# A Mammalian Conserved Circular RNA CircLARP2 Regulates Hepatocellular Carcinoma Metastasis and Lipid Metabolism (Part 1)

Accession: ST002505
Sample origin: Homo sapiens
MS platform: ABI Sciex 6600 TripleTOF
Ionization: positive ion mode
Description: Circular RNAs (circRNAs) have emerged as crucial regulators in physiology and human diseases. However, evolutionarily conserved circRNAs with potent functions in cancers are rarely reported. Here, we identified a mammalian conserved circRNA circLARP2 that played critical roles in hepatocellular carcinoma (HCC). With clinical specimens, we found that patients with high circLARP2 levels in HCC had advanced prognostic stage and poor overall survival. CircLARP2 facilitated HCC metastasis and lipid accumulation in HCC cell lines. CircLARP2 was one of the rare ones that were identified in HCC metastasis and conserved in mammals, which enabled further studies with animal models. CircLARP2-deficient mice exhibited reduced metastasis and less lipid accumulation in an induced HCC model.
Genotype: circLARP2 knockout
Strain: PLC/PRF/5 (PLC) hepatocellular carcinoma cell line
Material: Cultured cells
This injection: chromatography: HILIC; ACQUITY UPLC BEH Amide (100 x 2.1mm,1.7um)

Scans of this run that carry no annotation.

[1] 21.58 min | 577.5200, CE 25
81.0703:12 83.0492:1 83.0859:12 85.1015:9 89.0600:1 90.9768:3 93.0701:2 95.0858:18 97.1014:9 99.1163:1 107.0857:2 109.1012:11 111.1168:5 121.1008:5 123.1169:7 125.1322:1 133.0851:2 135.1164:5 137.1323:3 149.1318:3 151.1473:1 163.1482:1 165.1637:1 215.8113:2 220.9347:3 239.0946:2 239.2364:6 247.2410:2 265.2512:8 288.9212:7 299.0617:1 330.8416:1 355.0663:1 424.8313:1 481.8342:1 577.5150:100

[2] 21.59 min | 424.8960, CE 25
88.1124:1 90.9769:50 95.0856:2 96.9220:1 158.9639:4 216.8284:1 220.9339:100 226.9515:1 288.9212:74 356.8486:4 357.1456:1 374.8584:2

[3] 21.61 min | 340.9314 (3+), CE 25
80.9482:30 81.0702:9 83.0858:8 85.1011:4 90.9769:100 95.0857:12 97.1011:10 109.1011:10 111.1169:6 121.1014:4 123.1164:8 133.1003:3 137.1322:4 146.9114:9 149.1326:3 153.8087:3 158.9637:7 164.9216:13 178.9015:5 204.9130:4 204.9562:65 213.3841:3 232.9094:19 245.2258:4 263.2366:8 266.8922:3 272.9441:49 281.2459:7 299.0614:24 299.2579:40 359.0275:5 372.0750:3 417.2279:3 459.9439:3 610.8679:3 838.2057:3

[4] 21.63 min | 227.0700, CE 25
84.9600:9 90.9769:100 102.9705:1 125.0960:1 125.9861:4 143.9965:7 158.9637:17 163.0272:3 167.0127:1 186.0428:1

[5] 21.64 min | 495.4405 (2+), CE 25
81.0702:7 83.0859:6 85.1019:9 90.9770:6 95.0859:14 97.1012:4 109.1012:14 123.1170:6 125.5300:1 137.1321:3 148.7293:2 161.6734:2 164.9202:4 183.1745:11 206.2452:2 211.2049:5 217.8676:2 220.9344:3 221.2256:1 226.9472:2 239.2366:5 318.7925:5 336.8032:8 383.1400:13 395.8529:3 399.8163:2 436.8907:3 439.2020:33 440.2051:3 495.4402:100 538.8304:2 718.4737:1 744.7991:2

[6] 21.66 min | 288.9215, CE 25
90.9769:100 220.9339:61 288.9214:2

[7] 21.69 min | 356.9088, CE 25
90.9769:54 158.9637:2 214.7828:1 220.9339:100 288.9211:45

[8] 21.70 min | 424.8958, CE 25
80.9479:2 85.1013:1 90.9769:52 95.0856:2 96.9217:2 106.9504:1 113.0596:2 158.9635:3 164.9202:3 220.9340:100 226.8898:2 226.9509:2 244.9016:2 288.9211:73 294.8772:2 356.8484:10 374.8580:6 383.7987:1 397.8770:1

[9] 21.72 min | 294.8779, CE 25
81.0703:3 83.0857:2 90.9769:29 93.0700:2 95.0857:2 96.9219:9 107.0857:2 109.0648:2 109.1013:2 119.0855:2 121.1013:2 123.0803:2 123.1165:2 127.1120:2 133.1007:2 135.1167:2 137.0592:4 137.0956:2 141.1269:3 158.9635:23 164.9201:100 165.0906:2 167.1429:4 193.1578:2 226.8903:13 226.9506:6 241.1957:2 244.9010:17 249.2211:2 259.2059:3 266.8922:9 267.9179:3 277.1801:2 277.2151:16 286.9480:2 294.8785:7

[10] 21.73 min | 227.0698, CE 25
84.9600:16 90.9769:100 102.9704:3 125.0961:2 125.9861:8 143.9965:13 145.0168:1 158.9637:17 162.0071:2 163.0272:5 167.0124:2 186.0429:2 189.1121:1 191.1053:1

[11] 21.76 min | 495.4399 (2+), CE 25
80.9485:2 81.0700:6 83.0857:6 85.1014:7 90.9768:6 95.0859:14 97.1013:4 109.1013:10 119.0525:2 123.1164:5 137.1323:2 164.9203:5 183.1740:9 211.2056:4 220.9341:4 239.2366:4 262.9210:2 318.7928:7 319.7988:3 327.0768:3 336.8023:15 337.8105:2 359.8177:3 377.8381:2 383.1389:14 387.8078:2 395.8533:5 436.8917:6 439.2027:34 440.2095:2 495.4402:100 785.5852:2 904.6760:2

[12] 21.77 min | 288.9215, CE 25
90.9769:100 220.9340:59 288.9211:2

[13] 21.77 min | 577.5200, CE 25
80.9480:1 81.0702:11 83.0860:12 85.1015:8 89.0596:2 90.9770:6 93.0700:2 95.0857:17 97.1012:9 109.1013:14 111.1165:3 121.1007:7 123.1169:7 133.0848:2 135.1166:6 137.1319:3 149.1317:4 151.1482:2 163.1477:1 164.9204:1 165.1618:1 177.1118:1 215.9811:1 239.0933:2 239.2366:6 247.2404:3 265.2521:9 288.9207:4 299.0595:2 330.8430:2 355.0710:2 356.8499:1 424.8356:4 441.8152:2 481.8341:2 577.5150:100

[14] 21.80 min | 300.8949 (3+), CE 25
80.9478:1 81.0691:1 82.9451:3 85.1090:1 90.9770:3 96.9222:1 129.5682:1 130.5939:2 164.9201:100 180.8943:5 185.1160:2 186.9114:2 203.1272:5 215.1690:2 217.9503:4 218.9118:1 232.9073:62 234.9606:2 235.9622:4 236.9199:3 240.9307:2 250.9148:7 254.8981:4 254.9293:3 258.9368:2 259.1898:5 270.5082:1 284.1931:2 300.8930:3 354.0154:2 682.4321:2 835.8569:1 845.1674:2

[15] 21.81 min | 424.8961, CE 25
80.9481:2 81.0702:2 85.1014:1 90.9769:53 95.0855:2 96.9219:2 158.9640:3 164.9206:4 220.9339:100 226.8904:4 226.9521:1 244.9021:4 288.9212:75 294.8780:3 306.8702:3 328.8661:1 356.8480:15 356.9048:1 357.1473:1 374.8593:9 374.9101:1 378.8399:2 397.8744:3 416.9045:2

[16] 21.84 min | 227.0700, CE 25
84.9601:22 90.9769:100 97.1013:1 102.9704:4 120.9807:1 125.0960:2 125.9861:11 143.9965:19 145.0171:2 158.9638:17 162.0071:3 163.0275:6 167.0125:3 167.0694:1 181.0373:1 186.0432:4 189.1116:2 191.1065:1 209.1505:1

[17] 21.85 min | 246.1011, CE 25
84.9600:100 90.9770:48 96.0274:4 102.9709:12 120.9809:6 123.0807:12 125.9861:31 141.0905:8 143.9965:51 145.0175:18 146.9115:5 151.0751:22 162.0075:6 163.0273:59 164.9226:11 167.0129:10 169.0858:40 178.9576:21 181.0383:15 186.0439:16 187.0619:5 187.0961:80 190.1161:5 211.1326:11 222.9206:7 228.2327:6 229.1070:8 229.1426:29

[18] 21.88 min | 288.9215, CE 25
90.9769:100 220.9340:58 288.9208:2

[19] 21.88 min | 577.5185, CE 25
80.9482:1 81.0702:12 83.0860:12 85.0652:2 85.1015:9 89.0600:2 90.9767:5 93.0702:2 95.0857:20 97.1014:10 109.1012:10 111.1166:5 121.1012:6 123.1167:6 135.1161:5 137.1322:2 149.1320:2 151.1468:2 163.1474:2 165.1633:2 167.0556:1 220.9345:2 239.0939:3 239.2362:7 247.2417:3 265.2515:8 288.9213:4 299.0612:2 324.0113:2 330.8464:2 355.0702:2 356.8481:3 424.8329:4 481.8339:3 544.5443:2 577.5150:100

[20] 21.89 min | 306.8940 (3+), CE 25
81.0705:2 90.9769:100 107.0856:2 107.9668:2 108.9490:2 109.1015:2 134.7982:2 151.0747:2 151.1119:2 158.9641:10 164.9195:34 168.5501:2 180.8933:3 213.8779:5 216.8983:9 232.3707:1 238.9074:22 260.8875:7 261.1817:2 266.8930:2 271.1693:3 275.2010:3 289.1443:2 289.1791:15 289.2139:2 289.2523:2 345.5304:2 519.9484:2

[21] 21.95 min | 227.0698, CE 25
81.0702:1 84.9600:30 90.9769:100 97.1015:2 102.1277:1 102.9704:6 107.0855:1 109.1012:1 120.9807:2 125.0959:3 125.9861:15 137.1322:1 143.9965:26 145.0168:2 158.9638:17 162.0070:4 163.0274:9 167.0125:5 167.0697:2 181.0379:2 184.0985:1 186.0431:5 189.1110:2 191.1053:2 209.1160:1 209.1529:1 210.1848:1

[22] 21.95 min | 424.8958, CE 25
80.9482:2 81.0700:2 85.1015:2 88.1122:1 90.9769:60 95.0859:3 96.9219:3 109.1014:2 113.0598:2 123.1169:1 158.9636:3 164.9199:4 172.9907:1 214.2378:4 220.9339:100 226.8904:4 244.9006:3 288.9211:77 294.8778:5 301.8516:1 306.8691:3 324.8795:2 328.8619:3 356.8474:22 374.8588:11 378.8400:3 397.8748:5 416.9046:2

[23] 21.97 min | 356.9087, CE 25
90.9769:56 95.0856:1 158.9637:3 164.9206:2 216.1331:1 220.9340:100 226.8911:3 226.9518:2 244.9002:2 261.9615:1 287.0048:1 288.9213:47 306.8714:2 328.8622:3

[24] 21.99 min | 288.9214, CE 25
90.9769:100 220.9339:61 261.9600:1 288.9207:2

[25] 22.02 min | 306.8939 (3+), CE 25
81.0704:1 90.9769:100 95.0857:2 97.0651:3 99.0805:2 108.9490:3 139.9753:1 151.0753:2 158.9637:10 164.9194:24 180.8945:2 193.1221:2 216.8994:10 238.9064:21 260.8876:9 261.1844:2 266.8904:2 271.1706:4 275.2004:4 289.1794:15 289.2129:3 289.2506:2 411.4435:1

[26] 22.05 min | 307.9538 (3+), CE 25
90.9770:100 164.9199:14 192.1379:15 214.4882:12 224.8939:10 242.9067:22 243.9216:12 244.9031:10 262.8857:13 263.2357:10 266.9266:50 272.1721:11 273.1321:20 284.9376:61 285.0100:18 290.1804:20 290.2143:18 290.2477:18 307.9516:12 326.9822:12 881.2132:12

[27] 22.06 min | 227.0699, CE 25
81.0702:1 84.9600:38 90.9769:100 95.0856:1 97.1013:1 102.1277:1 102.9705:7 109.1011:1 120.9807:2 121.1010:1 125.0960:3 125.9861:19 137.1320:1 143.9965:28 145.0166:3 158.9637:17 162.0071:4 163.0273:9 167.0125:6 167.0692:1 181.0379:2 184.0984:1 186.0428:6 189.1116:2 191.1064:2 209.1509:2 210.1832:1

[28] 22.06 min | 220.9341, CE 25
90.9769:100 161.1330:1

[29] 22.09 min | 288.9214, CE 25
90.9769:100 220.9340:60 288.9207:2

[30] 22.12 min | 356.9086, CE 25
80.9482:1 90.9769:58 95.0854:1 96.9219:1 158.9635:3 164.9197:1 218.2782:1 220.9340:100 221.8094:1 226.8905:3 226.9514:3 244.9011:2 288.9212:47 306.8719:1 324.8815:1 328.8621:3

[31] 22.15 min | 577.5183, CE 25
80.9482:2 81.0702:14 83.0858:12 85.1012:7 90.9766:7 93.0698:3 95.0858:20 97.1014:11 107.0852:3 109.1011:14 111.1163:6 121.1008:6 123.1161:6 125.1314:2 135.1162:7 137.1317:4 138.9416:2 149.1318:4 151.1479:2 165.1627:2 179.1777:2 215.2044:3 215.2237:2 220.9337:2 239.0932:3 239.2366:9 265.2535:9 288.9209:3 355.0693:4 415.7692:2 418.9937:2 424.8319:4 481.8319:3 577.5144:100

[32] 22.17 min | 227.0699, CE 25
81.0702:1 84.9601:43 90.9769:100 93.0699:1 95.0857:2 97.1013:2 102.9704:7 107.0856:1 109.1012:1 120.9806:2 121.1012:1 125.0960:3 125.9861:21 135.1169:1 137.1323:1 143.9965:34 145.0174:2 158.9639:16 162.0069:4 163.0275:10 163.1116:1 167.0124:6 167.0697:1 181.0376:2 184.0987:2 186.0432:6 189.1117:2 191.1063:2 204.0536:1 209.1162:2 209.1530:2

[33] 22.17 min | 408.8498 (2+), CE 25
80.9483:100 90.9769:43 107.9668:8 113.6646:3 121.1011:3 123.8228:3 158.9636:11 164.9201:11 170.0611:3 182.5312:3 204.9564:6 214.0827:3 214.1027:7 220.9339:9 226.9501:4 272.9433:14 278.8924:16 282.9044:21 294.8771:14 300.9161:6 336.7984:4 340.8651:41 350.8920:22 358.8804:12 381.8924:5 402.8204:3

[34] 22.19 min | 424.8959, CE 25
80.9482:2 85.1014:2 90.9769:54 95.0859:4 96.9218:2 97.1010:2 102.1282:3 109.1008:1 113.0595:3 158.9634:3 164.9209:6 216.7842:2 220.9340:100 226.8906:5 226.9509:2 239.1473:2 244.9013:4 288.9210:74 294.8770:5 306.8706:3 328.8629:4 356.8475:24 356.8988:3 374.8589:14 378.8392:3 397.8757:4 416.9072:2

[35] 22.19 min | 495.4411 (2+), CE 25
81.0701:8 83.0857:6 85.1011:6 90.9769:6 95.0857:13 97.1010:6 109.0937:2 109.1011:11 111.1170:2 114.9028:2 123.1167:3 137.1321:3 155.1426:2 183.1740:11 199.3204:2 211.2062:3 214.7705:3 214.7919:4 220.9342:4 239.2363:5 282.9051:4 288.9205:4 318.7901:16 319.7991:4 327.0762:3 336.8014:20 350.8930:4 377.8402:3 383.1397:14 395.8513:6 436.8903:7 439.2025:31 487.8134:2 495.4399:100

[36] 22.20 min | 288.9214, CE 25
90.9769:100 220.9339:59 288.9212:2

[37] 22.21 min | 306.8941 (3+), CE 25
81.0702:2 90.9769:100 95.0855:2 108.9487:1 109.1014:2 112.6737:1 114.0182:1 123.0806:2 138.7776:1 149.0956:2 152.3626:1 153.0907:2 153.4247:1 158.9639:10 164.9188:9 179.0085:1 180.8943:2 181.1445:1 193.1202:2 204.3307:1 214.5736:4 216.8993:8 219.1745:2 238.9062:20 260.8881:7 261.1842:2 266.8942:3 269.7802:1 271.1695:3 271.2021:1 275.2000:2 289.1794:13 289.2144:2 500.9272:1 669.8527:2

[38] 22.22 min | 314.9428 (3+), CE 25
80.9480:13 90.9768:18 97.1015:4 114.3487:4 121.1014:6 139.1113:11 164.9198:25 170.8813:3 178.9568:6 184.8892:3 185.1163:9 203.1274:51 206.9105:5 213.1609:3 222.9041:4 224.9224:7 232.8904:14 232.9245:5 246.8580:4 246.9444:14 249.9362:4 250.9006:79 250.9302:4 259.1901:30 262.2264:4 264.8700:4 268.8783:7 268.9107:100 273.9161:14 280.2334:21 286.9226:8 291.9256:10 291.9611:4 298.2440:15 301.8103:7 310.9572:7

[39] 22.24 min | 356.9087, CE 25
80.9480:1 90.9769:66 91.0578:1 147.0046:1 158.9642:4 212.1993:1 220.9339:100 226.8901:2 226.9509:1 238.9457:1 244.9026:2 287.0076:2 288.9213:41 308.9727:2 328.8635:4

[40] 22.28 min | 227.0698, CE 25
81.0702:1 84.9600:46 90.9769:100 95.0856:2 97.1013:2 102.1276:1 102.9705:7 107.0854:2 109.1013:2 120.9808:2 121.1011:1 125.0958:3 125.9861:22 137.1317:1 143.9965:35 145.0166:3 158.9637:16 162.0070:6 163.0023:1 163.0274:11 163.1112:1 167.0125:7 167.0691:1 173.1314:1 181.0384:2 184.0983:1 186.0428:6 189.1116:3 191.1064:2 204.0533:1 209.1165:2 209.1529:2 210.1842:1
